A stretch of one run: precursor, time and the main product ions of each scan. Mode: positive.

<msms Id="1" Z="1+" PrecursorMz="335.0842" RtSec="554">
<mass>267.097 307.088 90.977 198.027 110.144 76.063 82.075</mass>
<RelativeIntensity>10000 3716 844 844 806 802 798</RelativeIntensity>
</msms>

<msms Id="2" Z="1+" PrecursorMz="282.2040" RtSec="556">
<mass>250.178 134.098 251.183 211.137 266.166</mass>
<RelativeIntensity>10000 1953 467 213 202</RelativeIntensity>
</msms>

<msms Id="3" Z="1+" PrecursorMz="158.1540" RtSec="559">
<mass>84.960 102.092 102.971 158.155</mass>
<RelativeIntensity>10000 1317 1038 398</RelativeIntensity>
</msms>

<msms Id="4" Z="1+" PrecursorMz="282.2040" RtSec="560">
<mass>250.178 134.098 211.137 53.040 194.879 194.780 216.172 207.204 59.035 114.962 75.055 72.888</mass>
<RelativeIntensity>10000 3267 820 446 446 407 398 372 359 340 338 338</RelativeIntensity>
</msms>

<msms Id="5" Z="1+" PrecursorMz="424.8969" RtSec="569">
<mass>90.977 220.935 173.522 57.442 151.582 114.227 177.325 65.484 97.945 83.311 53.130 67.330</mass>
<RelativeIntensity>10000 4612 3687 511 507 485 468 468 461 443 413 403</RelativeIntensity>
</msms>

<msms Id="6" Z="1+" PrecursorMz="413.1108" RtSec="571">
<mass>413.116 147.998 198.216 169.187 160.078 55.936</mass>
<RelativeIntensity>10000 2420 2263 2062 1974 1941</RelativeIntensity>
</msms>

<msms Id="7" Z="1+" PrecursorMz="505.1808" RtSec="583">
<mass>437.194 438.198 437.162</mass>
<RelativeIntensity>10000 1262 261</RelativeIntensity>
</msms>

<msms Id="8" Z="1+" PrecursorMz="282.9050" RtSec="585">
<mass>134.097 211.137 87.045 84.960 131.925 197.871 60.042 109.102</mass>
<RelativeIntensity>10000 1817 1170 1146 1040 970 953 948</RelativeIntensity>
</msms>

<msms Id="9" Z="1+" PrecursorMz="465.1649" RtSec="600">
<mass>465.166 235.962 215.981 126.049 68.892</mass>
<RelativeIntensity>10000 528 502 491 479</RelativeIntensity>
</msms>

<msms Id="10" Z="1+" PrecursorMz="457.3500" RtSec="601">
<mass>457.350 311.259 341.193 254.232 52.067 269.781 185.077 280.010 157.920 74.901 127.097 50.020 241.176</mass>
<RelativeIntensity>10000 361 361 358 351 346 341 341 337 324 315 311 308</RelativeIntensity>
</msms>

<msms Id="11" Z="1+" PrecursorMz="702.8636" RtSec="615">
<mass>226.952 158.964 90.978 350.894 220.936 325.343 82.118 508.048 106.983 89.103 413.112 379.742 288.924 111.947</mass>
<RelativeIntensity>10000 5200 3630 631 601 590 564 554 540 530 526 503 475 434</RelativeIntensity>
</msms>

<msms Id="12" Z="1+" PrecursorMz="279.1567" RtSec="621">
<mass>149.023 219.057 84.960 158.929 176.939 201.046 204.935 80.949 232.930 186.924 150.028 214.918 85.038 216.765 89.078</mass>
<RelativeIntensity>10000 5034 1724 1636 1537 1339 1276 1113 873 767 368 277 237 236 202</RelativeIntensity>
</msms>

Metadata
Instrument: Thermo Fusion
This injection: run type: standard; material: metabolite standards
Title: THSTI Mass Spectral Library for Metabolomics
